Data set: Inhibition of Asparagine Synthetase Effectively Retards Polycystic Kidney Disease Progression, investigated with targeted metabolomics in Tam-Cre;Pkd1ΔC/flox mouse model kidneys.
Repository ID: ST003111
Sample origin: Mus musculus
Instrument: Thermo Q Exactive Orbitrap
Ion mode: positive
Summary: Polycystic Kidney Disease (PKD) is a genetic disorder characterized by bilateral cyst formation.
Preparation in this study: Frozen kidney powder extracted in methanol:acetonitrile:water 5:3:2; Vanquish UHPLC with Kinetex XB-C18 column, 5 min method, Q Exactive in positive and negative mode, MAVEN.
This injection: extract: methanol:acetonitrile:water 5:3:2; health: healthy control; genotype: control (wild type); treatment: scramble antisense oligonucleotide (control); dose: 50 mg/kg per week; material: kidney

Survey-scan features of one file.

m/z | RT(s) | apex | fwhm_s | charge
448.290 | 1 | 3.5e5 | 2 | -
118.528 | 1 | 7.0e5 | 1 | -
88.509 | 1 | 5.9e5 | 6 | -
112.528 | 1 | 5.8e5 | 13 | -
109.023 | 1 | 3.0e5 | 7 | -
139.963 | 1 | 2.2e5 | 9 | -
328.915 | 1 | 6.7e4 | 6 | -
138.480 | 2 | 1.6e5 | 3 | -
98.014 | 2 | 4.6e5 | 7 | -
89.008 | 2 | 2.2e5 | 8 | -
167.999 | 3 | 2.0e5 | 10 | -
115.964 | 3 | 2.3e5 | 2 | -
181.988 | 3 | 9.5e4 | 7 | -
159.969 | 3 | 1.6e6 | 11 | -
87.004 | 3 | 8.7e5 | 4 | -
131.974 | 3 | 7.8e5 | 14 | -
90.009 | 3 | 5.4e5 | 10 | -
200.000 | 3 | 1.2e5 | 9 | -
118.528 | 4 | 6.8e5 | 14 | -
90.507 | 4 | 6.7e5 | 32 | -
68.993 | 4 | 3.8e5 | 5 | -
287.889 | 4 | 2.7e5 | 6 | -
180.990 | 4 | 2.5e5 | 10 | 1
90.005 | 4 | 9.3e4 | 5 | -
77.999 | 4 | 7.1e5 | 10 | -
126.972 | 4 | 2.3e5 | 11 | -
143.959 | 4 | 1.1e5 | 23 | -
170.985 | 4 | 7.7e4 | 8 | -
112.019 | 5 | 6.0e5 | 2 | -
101.012 | 5 | 7.2e4 | 5 | -
115.964 | 5 | 2.5e5 | 32 | -
87.004 | 5 | 9.0e5 | 8 | -
119.029 | 5 | 7.3e4 | 4 | -
75.055 | 5 | 7.1e4 | 13 | -
112.520 | 5 | 7.0e4 | 2 | -
91.505 | 6 | 1.9e5 | 25 | -
88.509 | 7 | 3.8e5 | 7 | -
158.961 | 9 | 1.2e6 | 3 | -
156.991 | 9 | 1.5e5 | 32 | -
119.086 | 10 | 5.7e5 | 35 | -
202.078 | 11 | 7.8e5 | 21 | -
113.964 | 12 | 1.7e6 | 6 | -
158.961 | 12 | 1.5e6 | 4 | -
184.986 | 14 | 5.1e5 | 23 | -
141.959 | 15 | 1.7e6 | 23 | -
74.096 | 15 | 9.5e5 | 26 | 1
113.964 | 16 | 1.4e6 | 3 | -
118.086 | 16 | 4.1e5 | 33 | -
110.020 | 25 | 1.9e6 | 5 | -
90.526 | 27 | 1.0e6 | 20 | -
110.020 | 28 | 1.9e6 | 3 | -
186.956 | 28 | 8.5e5 | 20 | -
114.972 | 29 | 2.0e5 | 26 | -
159.969 | 29 | 6.8e5 | 7 | -
90.526 | 30 | 9.5e5 | 1 | -
100.014 | 30 | 1.3e5 | 7 | -
99.014 | 30 | 5.1e5 | 7 | -
111.020 | 30 | 1.3e6 | 6 | -
186.993 | 31 | 9.3e4 | 23 | -
148.977 | 32 | 2.7e5 | 24 | -
184.961 | 32 | 7.5e4 | 10 | -
176.972 | 32 | 5.6e5 | 26 | 1
275.889 | 32 | 8.8e4 | 18 | -
110.020 | 33 | 1.9e6 | 3 | -
182.985 | 33 | 1.7e6 | 3 | -
186.956 | 33 | 9.8e5 | 6 | -
204.967 | 33 | 1.1e5 | 18 | -
171.993 | 33 | 3.7e5 | 26 | -
199.988 | 33 | 3.1e5 | 24 | -
236.939 | 33 | 1.4e5 | 20 | -
130.967 | 34 | 2.6e5 | 25 | -
303.884 | 34 | 1.6e5 | 16 | -
156.966 | 34 | 1.6e5 | 24 | -
83.037 | 34 | 1.3e5 | 2 | -
90.526 | 34 | 1.8e6 | 5 | -
83.038 | 34 | 8.8e5 | 1 | -
94.545 | 34 | 2.0e5 | 1 | -
74.032 | 34 | 1.6e5 | 1 | -
168.444 | 35 | 9.7e4 | 2 | -
292.376 | 35 | 8.3e4 | 10 | -
149.956 | 35 | 1.4e5 | 13 | -
112.087 | 35 | 1.7e6 | 3 | 1
149.597 | 35 | 3.7e5 | 2 | -
408.690 | 35 | 2.4e5 | 2 | 2
91.045 | 35 | 1.2e5 | 2 | -
250.961 | 35 | 1.0e5 | 2 | -
103.552 | 35 | 9.6e4 | 2 | -
126.595 | 35 | 9.5e4 | 2 | -
139.098 | 35 | 7.3e4 | 2 | -
81.521 | 36 | 1.7e6 | 2 | -
71.029 | 36 | 1.4e6 | 2 | -
83.039 | 36 | 8.2e5 | 2 | -
102.034 | 36 | 8.2e5 | 2 | -
123.040 | 36 | 6.9e5 | 2 | 1
95.044 | 36 | 6.7e5 | 2 | -
102.553 | 36 | 6.5e5 | 2 | -
215.103 | 36 | 6.4e5 | 2 | 2
70.013 | 36 | 6.1e5 | 2 | -
110.009 | 36 | 6.0e5 | 2 | 1
96.553 | 36 | 5.6e5 | 2 | -
74.531 | 36 | 4.8e5 | 2 | -
94.546 | 36 | 4.4e5 | 2 | -
74.032 | 36 | 3.4e5 | 2 | -
94.547 | 36 | 3.3e5 | 2 | -
109.579 | 36 | 2.6e5 | 2 | -
204.585 | 36 | 2.4e5 | 1 | 2
314.104 | 36 | 2.1e5 | 1 | -
91.028 | 36 | 1.9e5 | 1 | -
218.150 | 36 | 1.7e5 | 2 | -
92.040 | 36 | 1.7e5 | 2 | -
169.046 | 36 | 1.5e5 | 2 | -
74.033 | 36 | 1.4e5 | 2 | -
141.051 | 36 | 1.3e5 | 2 | -
84.038 | 36 | 1.2e5 | 2 | -
72.028 | 36 | 1.1e5 | 2 | -
109.076 | 36 | 9.2e4 | 2 | -
244.947 | 36 | 8.6e4 | 2 | -
212.103 | 36 | 1.2e6 | 2 | 1
128.019 | 36 | 1.1e6 | 2 | 1
123.594 | 36 | 9.0e5 | 2 | -
79.018 | 36 | 8.4e5 | 1 | -
125.986 | 36 | 6.1e5 | 2 | -
227.114 | 36 | 5.8e5 | 2 | -
198.087 | 36 | 5.2e5 | 1 | -
298.097 | 36 | 4.5e5 | 1 | -
130.086 | 36 | 3.8e5 | 2 | -
99.531 | 36 | 3.6e5 | 2 | -
152.036 | 36 | 3.3e5 | 2 | -
167.013 | 36 | 2.9e5 | 2 | -
121.570 | 36 | 2.8e5 | 2 | -
158.003 | 36 | 2.6e5 | 2 | -
91.543 | 36 | 2.2e5 | 2 | -
100.025 | 36 | 2.1e5 | 2 | -
143.997 | 36 | 2.0e5 | 2 | -
163.084 | 36 | 2.0e5 | 1 | -
229.155 | 36 | 1.9e5 | 2 | -
114.562 | 36 | 1.9e5 | 1 | -
89.545 | 36 | 1.8e5 | 2 | -
243.604 | 36 | 1.7e5 | 1 | -
163.108 | 36 | 1.5e5 | 1 | -
104.542 | 36 | 1.4e5 | 1 | -
110.542 | 36 | 1.4e5 | 2 | -
325.161 | 36 | 1.4e5 | 1 | -
129.020 | 36 | 1.3e5 | 2 | -
255.939 | 36 | 1.2e5 | 2 | -
124.096 | 36 | 1.0e5 | 2 | -
339.107 | 36 | 1.0e5 | 1 | -
242.000 | 36 | 1.0e5 | 2 | -
146.030 | 36 | 1.0e5 | 2 | -
82.014 | 36 | 9.7e4 | 2 | -
71.529 | 36 | 9.6e4 | 2 | -
200.076 | 36 | 9.1e4 | 1 | -
168.113 | 36 | 8.1e4 | 1 | -
72.081 | 36 | 7.5e4 | 2 | -
97.053 | 36 | 7.2e4 | 2 | -
115.087 | 36 | 6.9e4 | 1 | -
156.077 | 36 | 1.5e6 | 2 | 1
170.092 | 36 | 6.7e5 | 3 | -
241.130 | 36 | 5.5e5 | 2 | 1
146.165 | 36 | 3.3e5 | 2 | -
309.166 | 36 | 1.7e5 | 1 | -
133.097 | 36 | 1.6e5 | 1 | -
110.071 | 36 | 1.3e5 | 2 | -
161.128 | 36 | 1.2e5 | 2 | -
88.023 | 36 | 1.2e5 | 2 | -
149.953 | 36 | 9.2e4 | 1 | -
190.979 | 36 | 8.1e4 | 1 | -
399.144 | 36 | 7.5e4 | 2 | -
206.097 | 36 | 7.3e4 | 1 | -
340.932 | 36 | 3.4e5 | 1 | -
148.085 | 36 | 1.3e5 | 1 | -
245.186 | 36 | 7.7e4 | 2 | -
203.223 | 36 | 7.4e4 | 2 | -
272.944 | 37 | 6.5e5 | 1 | -
204.957 | 37 | 4.7e5 | 1 | -
304.895 | 37 | 3.1e5 | 2 | -
408.919 | 37 | 3.0e5 | 1 | -
288.918 | 37 | 3.0e5 | 1 | -
220.934 | 37 | 2.9e5 | 1 | -
440.869 | 37 | 2.1e5 | 2 | -
424.893 | 37 | 2.0e5 | 2 | -
492.881 | 37 | 1.9e5 | 1 | -
476.907 | 37 | 1.9e5 | 1 | -
288.922 | 37 | 1.8e5 | 1 | -
356.906 | 37 | 1.8e5 | 1 | -
263.111 | 37 | 1.8e5 | 1 | -
200.041 | 37 | 1.7e5 | 2 | -
169.095 | 37 | 1.7e5 | 2 | -
372.882 | 37 | 1.7e5 | 2 | -
576.844 | 37 | 1.5e5 | 1 | -
508.856 | 37 | 1.4e5 | 1 | -
644.831 | 37 | 1.4e5 | 1 | -
249.096 | 37 | 1.4e5 | 1 | -
560.869 | 37 | 1.3e5 | 1 | -
236.907 | 37 | 1.2e5 | 1 | -
157.170 | 37 | 1.1e5 | 2 | -
712.819 | 37 | 1.1e5 | 1 | -
253.910 | 37 | 9.5e4 | 1 | -
271.078 | 37 | 6.9e4 | 1 | -
188.176 | 37 | 1.1e6 | 2 | 1
